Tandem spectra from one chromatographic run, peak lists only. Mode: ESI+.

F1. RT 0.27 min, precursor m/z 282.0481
MINOR	84.081; 196.878; 207.989; 214.006
MODERATE	112.896; 169.986; 223.947; 245.954
MAJOR	150.077; 282.048

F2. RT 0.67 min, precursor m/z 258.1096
MINOR	70.066; 98.984; 120.081; 240.097
MODERATE	60.081; 86.097; 125.000; 184.073
MAJOR	104.107; 258.110

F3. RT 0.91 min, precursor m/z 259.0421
MODERATE	70.066; 72.081; 84.045; 84.081; 86.097; 97.028; 98.985; 129.103; 256.939
MAJOR	259.042

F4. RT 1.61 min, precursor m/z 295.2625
MAJOR	55.055; 67.055; 69.070; 81.070; 83.086; 95.086; 97.102; 120.081; 245.226; 263.237

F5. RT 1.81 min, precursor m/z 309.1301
MINOR	85.875; 90.977
MODERATE	72.081; 84.082; 84.960; 86.097; 101.854; 118.086; 240.017
MAJOR	309.131

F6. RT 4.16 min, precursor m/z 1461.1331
MINOR	104.107; 941.636
MODERATE	125.000; 703.573; 758.567; 1461.136
MAJOR	184.073

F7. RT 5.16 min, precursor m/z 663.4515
MODERATE	91.055; 251.046; 663.454
MAJOR	57.071; 327.077; 383.140; 439.203; 495.266; 551.328; 607.391

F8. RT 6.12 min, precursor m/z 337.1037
MINOR	54.058; 67.055; 70.066; 72.081; 86.097; 93.070; 94.994; 107.086; 109.101
MAJOR	337.104

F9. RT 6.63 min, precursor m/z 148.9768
MINOR	65.039; 79.055; 91.054; 93.070; 103.055; 121.029; 121.966; 148.977
MODERATE	95.050
MAJOR	105.034

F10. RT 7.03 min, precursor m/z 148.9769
MINOR	53.039; 65.039; 93.070; 95.050; 103.054; 121.029; 121.966; 131.048; 148.977
MAJOR	105.034

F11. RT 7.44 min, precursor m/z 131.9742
MINOR	69.071; 78.998; 86.061; 90.055; 90.904; 97.008; 114.055
MODERATE	99.004
MAJOR	86.097; 122.019

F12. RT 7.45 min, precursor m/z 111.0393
MINOR	55.055; 77.013; 78.999; 83.050; 100.011
MODERATE	56.966; 83.061; 106.015
MAJOR	88.005; 97.010

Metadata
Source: Golden Syrian hamster
MS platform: Q Exactive Plus
Study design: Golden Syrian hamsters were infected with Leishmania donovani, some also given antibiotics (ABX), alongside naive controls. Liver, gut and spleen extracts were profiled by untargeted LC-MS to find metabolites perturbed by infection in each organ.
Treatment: antibiotics
Material: spleen
Method: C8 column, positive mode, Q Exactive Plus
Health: infected with Leishmania donovani
Dataset: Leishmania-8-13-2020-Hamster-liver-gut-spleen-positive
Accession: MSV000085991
